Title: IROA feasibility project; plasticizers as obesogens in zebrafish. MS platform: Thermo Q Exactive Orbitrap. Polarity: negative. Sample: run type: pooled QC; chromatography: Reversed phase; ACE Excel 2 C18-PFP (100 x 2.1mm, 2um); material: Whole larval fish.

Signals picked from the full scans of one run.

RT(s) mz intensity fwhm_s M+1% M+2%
36 284.918 7.0e4 3 - -
36 198.923 6.9e4 3 - -
36 390.878 6.5e4 3 - -
36 532.815 6.0e4 2 - -
36 222.898 5.8e4 3 - -
36 102.949 5.6e4 3 - -
36 403.868 5.5e4 3 - -
36 144.945 4.7e4 3 - -
36 286.920 4.6e4 2 - -
36 282.935 4.4e4 2 - -
36 370.885 4.3e4 3 - -
36 226.928 4.2e4 3 - -
36 244.892 4.2e4 3 - -
36 215.868 4.0e4 3 - -
36 315.890 3.9e4 3 - -
36 330.892 3.5e4 3 - -
36 622.804 3.5e4 3 - -
36 144.904 3.1e4 3 - -
36 280.921 3.0e4 2 - -
36 310.916 3.0e4 4 - -
36 178.884 3.0e4 3 - -
36 350.891 2.9e4 3 - -
36 217.962 2.9e4 2 - -
36 148.949 2.8e4 3 - -
36 418.830 2.7e4 2 - -
36 217.865 2.6e4 3 - -
36 261.951 2.5e4 3 - -
36 326.754 2.4e4 2 - -
36 261.869 2.4e4 1 - -
36 502.860 2.3e4 2 - -
36 200.935 2.3e4 3 - -
36 314.888 2.3e4 2 - -
36 243.905 2.1e4 3 - -
36 458.835 1.9e4 2 - -
36 430.842 1.9e4 1 - -
36 207.931 1.7e4 2 - -
36 339.887 1.7e4 2 - -
36 400.864 1.7e4 1 - -
36 138.929 1.6e4 2 - -
36 182.896 1.6e4 2 - -
36 128.968 1.5e4 2 - -
36 322.760 1.5e4 2 - -
36 352.856 1.4e4 1 - -
36 320.887 1.3e5 3 5 -
36 240.896 1.2e5 3 - -
36 180.862 1.2e5 3 - -
36 372.902 9.5e4 3 - -
36 182.860 7.6e4 3 - -
36 144.923 7.2e4 3 - -
36 400.839 6.8e4 2 - -
36 110.942 5.0e4 3 - -
36 314.872 4.9e4 3 - -
36 200.919 4.0e4 3 18 62
36 444.830 3.3e4 2 - -
36 156.913 3.0e4 2 - -
36 516.843 2.9e4 3 - -
36 252.906 2.3e4 3 - -
36 500.800 2.3e4 2 - -
36 368.870 2.2e4 2 - -
36 108.989 2.0e4 3 - -
36 328.752 1.9e4 2 - -
36 500.842 1.6e4 2 - -
36 531.812 1.6e4 1 - -
36 241.903 1.5e4 2 - -
36 182.946 1.5e4 2 - -
36 310.857 1.5e4 2 - -
36 187.874 1.5e4 2 - -
36 184.858 3.3e4 3 - -
36 118.966 2.9e4 4 - -
36 354.869 2.8e4 3 - -
36 286.934 2.7e4 3 - -
36 89.024 2.2e4 3 - -
36 296.882 1.9e4 1 - -
36 260.897 1.8e4 2 - -
36 231.894 1.5e4 3 - -
36 340.885 7.8e4 3 - -
36 268.898 4.8e4 3 - -
36 136.909 3.3e4 3 - -
36 338.870 2.5e4 3 - -
36 388.874 2.5e4 2 - -
37 418.903 1.3e5 4 - -
37 178.864 9.2e4 3 - -
37 270.883 4.8e4 3 - -
37 222.936 3.1e4 6 - -
37 330.924 2.2e4 4 - -
37 317.942 1.9e4 3 - -
37 210.914 1.8e4 1 - -
37 233.905 1.5e4 3 - -
37 217.933 1.5e4 3 - -
37 154.974 1.0e5 3 - -
37 88.901 7.8e4 2 - -
37 138.870 6.1e4 3 - -
37 291.050 3.9e4 1 - -
37 232.914 2.7e4 4 - -
37 136.872 1.4e5 3 - -
37 134.875 1.2e5 3 - -
37 160.842 9.8e4 1 - -
37 131.082 5.4e4 1 - -
37 328.908 4.4e4 3 - -
37 170.871 4.3e4 3 - -
37 93.008 3.2e4 15 - -
37 126.881 2.8e4 2 - -
37 128.878 2.7e4 1 - -
37 171.834 2.7e4 2 - -
37 173.831 2.6e4 4 - -
37 402.928 1.3e5 1 - -
37 324.913 1.1e5 1 - -
37 294.956 9.4e4 1 - -
37 268.944 9.2e4 1 - -
37 132.868 8.5e4 3 - -
37 292.941 7.5e4 1 - -
37 229.081 5.7e4 1 - -
37 159.870 5.4e4 1 - -
37 424.911 5.0e4 1 - -
37 145.098 3.5e4 2 - -
37 136.863 3.4e4 3 - -
37 310.933 3.0e4 4 - -
37 216.940 2.6e4 1 - -
37 208.978 2.3e4 1 - -
37 202.997 2.1e4 1 - -
37 238.912 1.6e4 1 - -
38 134.865 9.9e4 3 - -
38 276.967 8.6e4 1 - -
38 265.120 8.5e4 2 - -
38 346.970 8.5e4 2 - -
38 148.983 7.0e4 2 - -
38 161.867 6.6e4 1 - -
38 210.992 6.3e4 1 - -
38 408.944 6.1e4 2 - -
38 130.973 5.4e4 1 - -
38 328.980 5.2e4 1 - -
38 344.954 4.8e4 1 - -
38 163.865 4.1e4 1 - -
38 225.969 3.9e4 1 - -
38 125.909 3.9e4 1 - -
38 277.982 3.7e4 1 - -
38 281.094 3.6e4 1 - -
38 230.997 3.3e4 1 - -
38 362.943 3.2e4 2 - -
38 295.968 3.2e4 1 - -
38 123.902 3.1e4 3 - -
38 208.989 1.3e5 3 - -
38 392.972 1.3e5 4 - -
38 230.970 1.2e5 3 - -
38 414.955 1.0e5 2 - -
38 330.996 1.0e5 2 - -
38 140.001 8.8e4 4 - -
38 155.028 8.4e4 1 - -
38 213.996 8.3e4 3 - -
38 122.991 7.8e4 2 - -
38 93.995 7.2e4 2 - -
38 308.989 7.1e4 1 - -
38 186.995 6.6e4 2 - -
38 183.096 5.9e4 1 - -
38 397.980 5.8e4 2 - -
38 332.983 5.8e4 3 - -
38 114.002 5.7e4 2 - -
38 264.995 5.6e4 3 - -
38 317.134 4.7e4 1 - -
38 318.951 4.0e4 4 - -
38 197.112 3.9e4 2 - -
38 324.962 3.3e4 1 - -
38 154.992 3.0e4 1 - -
38 256.982 2.9e4 2 - -
38 257.986 2.9e4 3 - -
38 192.014 2.8e4 1 - -
38 333.108 2.7e4 1 - -
38 257.096 2.7e4 1 - -
38 510.956 2.6e4 4 - -
38 207.005 2.5e4 2 - -
38 298.959 2.5e4 3 - -
38 466.971 2.2e4 1 - -
38 391.972 2.1e4 1 - -
38 369.126 1.9e4 1 - -
38 317.008 1.3e5 3 - -
38 334.998 6.8e4 3 - -
38 450.998 5.4e4 1 - -
38 360.999 5.3e4 3 - -
38 301.976 4.6e4 2 - -
38 503.013 4.4e4 3 - -
38 287.123 2.8e4 1 - -
38 309.999 2.7e4 2 - -
38 152.017 2.3e4 2 - -
38 518.986 2.3e4 1 - -
38 432.980 2.1e4 3 - -
38 211.985 2.0e4 1 - -
38 161.983 1.9e4 1 - -
38 242.023 1.5e4 1 - -
38 310.999 1.2e5 3 - -
38 354.990 7.3e4 4 - -
38 435.024 5.3e4 1 - -
38 375.998 5.2e4 4 - -
38 316.007 5.1e4 3 - -
38 384.997 4.8e4 2 - -
38 367.006 4.7e4 3 - -
38 417.007 4.5e4 3 - -
38 235.110 3.8e4 1 - -
38 403.047 3.6e4 3 - -
38 274.961 3.3e4 2 - -
38 434.995 3.3e4 1 - -
38 236.004 3.1e4 5 - -
38 516.968 3.0e4 2 - -
38 249.126 3.0e4 2 - -
38 330.971 2.9e4 3 - -
38 344.022 2.9e4 3 - -
38 292.011 2.6e4 1 - -
38 493.983 2.5e4 3 - -
38 382.981 2.4e4 3 - -
38 370.964 2.4e4 1 - -
38 174.039 2.4e4 1 - -
38 137.018 2.2e4 1 - -
38 402.986 2.1e4 2 - -
38 197.022 2.0e4 1 - -
38 423.052 1.3e5 3 - -
38 369.021 1.1e5 3 - -
38 439.026 8.9e4 3 - -
38 494.985 7.6e4 3 - -
38 175.040 7.6e4 3 - -
38 421.036 7.5e4 3 - -
38 422.051 7.1e4 3 - -
38 500.993 6.5e4 4 - -
38 419.020 5.5e4 1 - -
38 196.007 5.5e4 4 - -
38 368.022 5.3e4 3 - -
38 420.036 5.1e4 3 - -
38 542.052 4.6e4 2 - -
38 166.003 4.4e4 3 - -
38 437.010 3.8e4 3 - -
38 489.024 3.3e4 1 - -
38 130.992 3.3e4 1 - -
38 351.033 3.2e4 1 - -
38 175.004 3.1e4 3 - -
38 468.016 3.0e4 2 - -
38 326.974 3.0e4 2 - -
38 426.973 2.9e4 1 - -
38 339.136 2.8e4 2 - -
38 353.153 2.7e4 2 - -
38 384.010 2.7e4 1 - -
38 351.986 2.6e4 2 - -
38 353.989 2.6e4 2 - -
38 369.148 2.5e4 1 - -
38 405.166 2.5e4 1 - -
38 418.018 2.4e4 2 - -
38 187.002 2.4e4 1 - -
38 376.974 2.0e4 2 - -
39 318.025 6.4e4 3 - -
39 578.093 5.0e4 2 - -
39 404.061 3.7e4 2 - -
39 281.983 3.3e4 3 - -
39 301.139 3.2e4 2 - -
39 471.035 2.7e4 3 - -
39 472.048 2.6e4 2 - -
39 274.021 2.3e4 1 - -
39 371.037 1.0e5 3 - -
39 355.063 9.0e4 3 - -
39 387.010 7.5e4 3 - -
39 491.037 7.4e4 3 - -
39 543.054 7.3e4 2 - -
39 577.017 5.7e4 2 - -
39 789.165 4.7e4 2 - -
39 718.629 4.1e4 2 - -
39 507.007 3.8e4 2 - -
39 525.067 3.1e4 2 - -
39 524.001 2.7e4 1 - -
39 648.092 1.2e5 2 - -
39 475.074 1.2e5 2 - -
39 459.105 1.2e5 2 - -
39 508.027 1.0e5 2 - -
39 163.999 1.0e5 3 - -
39 612.055 9.4e4 2 - -
39 560.041 8.4e4 2 - -
39 752.125 8.3e4 2 - -
39 595.070 8.1e4 2 - -
39 717.086 7.3e4 2 - -
39 737.152 6.9e4 2 - -
39 664.069 6.9e4 2 - -
39 474.065 6.1e4 3 - -
39 525.004 6.0e4 2 - -
39 768.094 5.9e4 2 - -
39 319.039 5.6e4 2 - -
39 769.091 5.6e4 1 - -
39 354.062 5.4e4 3 - -
39 856.143 4.8e4 1 - -
39 473.049 4.8e4 3 - -
39 404.001 4.8e4 2 - -
39 472.989 4.5e4 2 - -
39 559.027 4.5e4 2 - -
39 510.106 4.2e4 2 - -
39 744.639 4.2e4 2 - -
39 821.116 4.2e4 2 - -
39 490.037 3.9e4 2 - -
39 692.625 3.8e4 1 - -
39 819.100 3.8e4 1 - -
39 779.135 3.7e4 1 - -
39 770.644 3.7e4 1 - -
39 710.647 3.7e4 1 - -
39 646.078 3.7e4 2 - -
39 727.117 3.4e4 2 - -
39 628.027 3.4e4 1 - -
39 669.163 3.4e4 2 - -
39 114.936 3.3e4 1 - -
39 733.058 3.3e4 2 - -
39 752.623 3.2e4 1 - -
39 726.114 3.2e4 2 - -
39 576.015 2.9e4 1 - -
39 830.638 2.6e4 1 - -
39 609.018 2.5e4 2 - -
39 840.177 2.4e4 2 - -
39 467.055 2.4e4 2 - -
39 499.992 2.1e4 3 - -
39 286.019 2.0e4 2 - -
39 565.133 1.4e5 2 18 -
39 632.119 1.4e5 2 - -
39 701.112 1.3e5 2 - -
39 284.000 1.3e5 2 - -
39 700.110 1.0e5 2 - -
39 249.022 9.6e4 3 - -
39 543.060 8.2e4 2 - -
39 665.067 8.1e4 2 - -
39 300.974 8.0e4 3 - -
39 804.134 7.2e4 2 74 -
39 647.084 7.2e4 2 - -
39 456.014 6.7e4 2 - -
39 294.026 6.5e4 3 - -
39 716.084 5.8e4 1 - -
39 371.054 5.7e4 2 - -
39 125.007 5.4e4 4 - -
39 227.054 5.2e4 3 - -
39 370.036 5.1e4 3 - -
39 458.092 4.7e4 3 - -
39 751.119 4.7e4 1 - -
39 630.108 4.5e4 2 - -
39 611.045 4.4e4 2 - -
39 820.113 4.1e4 2 - -
39 681.041 3.9e4 2 - -
39 438.026 3.8e4 2 - -
39 785.068 3.7e4 2 - -
39 593.053 3.3e4 1 - -
39 121.030 3.2e4 2 - -
39 838.631 3.2e4 1 - -
39 786.614 3.2e4 1 - -
39 812.624 3.1e4 1 - -
39 675.104 2.9e4 1 - -
39 562.119 2.8e4 2 - -
39 576.075 2.6e4 2 - -
39 708.093 2.6e4 2 - -
39 401.032 2.4e4 3 - -
39 302.065 2.4e4 2 - -
39 355.079 1.4e5 2 - -
39 352.988 1.2e5 2 - -
39 564.133 1.2e5 2 - -
39 407.092 1.0e5 2 - -
39 684.137 1.0e5 2 - -
39 353.047 9.8e4 3 - -
39 685.140 9.8e4 2 - -
39 753.123 9.1e4 2 - -
39 405.060 7.2e4 3 - -
39 617.150 6.8e4 2 - -
39 406.075 6.8e4 3 - -
39 631.113 6.7e4 2 - -
39 526.077 6.0e4 2 - -
39 699.101 5.8e4 2 - -
39 629.031 4.8e4 2 - -
39 594.066 4.7e4 2 - -
39 857.153 4.4e4 1 - -
39 231.986 3.7e4 3 - -
39 455.000 3.6e4 2 - -
39 767.086 3.5e4 1 - -
39 577.081 3.3e4 2 - -
39 796.649 3.0e4 1 - -
39 265.010 2.8e4 2 - -
40 527.087 1.1e5 2 - -
40 407.077 9.0e4 3 - -
40 511.116 8.5e4 2 - -
40 242.012 7.9e4 4 - -
40 345.025 6.7e4 3 - -
40 616.148 6.6e4 2 - -
40 736.146 6.6e4 2 - -
40 485.020 6.1e4 3 - -
40 140.018 5.8e4 3 - -
40 168.996 4.9e4 4 - -
40 788.165 4.5e4 2 - -
40 563.126 4.3e4 2 - -
40 478.011 4.2e4 3 - -
40 668.163 3.7e4 1 - -
40 615.142 3.4e4 1 - -
40 484.020 3.3e4 3 - -
40 698.094 3.3e4 1 - -
40 700.611 2.4e4 2 - -
40 286.003 1.4e5 4 - -
40 193.015 1.3e5 4 - -
40 249.035 1.1e5 3 - -
40 300.035 7.4e4 3 - -
40 171.028 5.7e4 3 - -
40 184.007 5.6e4 4 - -
40 352.049 5.4e4 3 - -
40 735.144 4.3e4 2 - -
40 410.999 4.0e4 3 - -
40 293.011 4.0e4 4 - -
40 282.999 3.3e4 4 - -
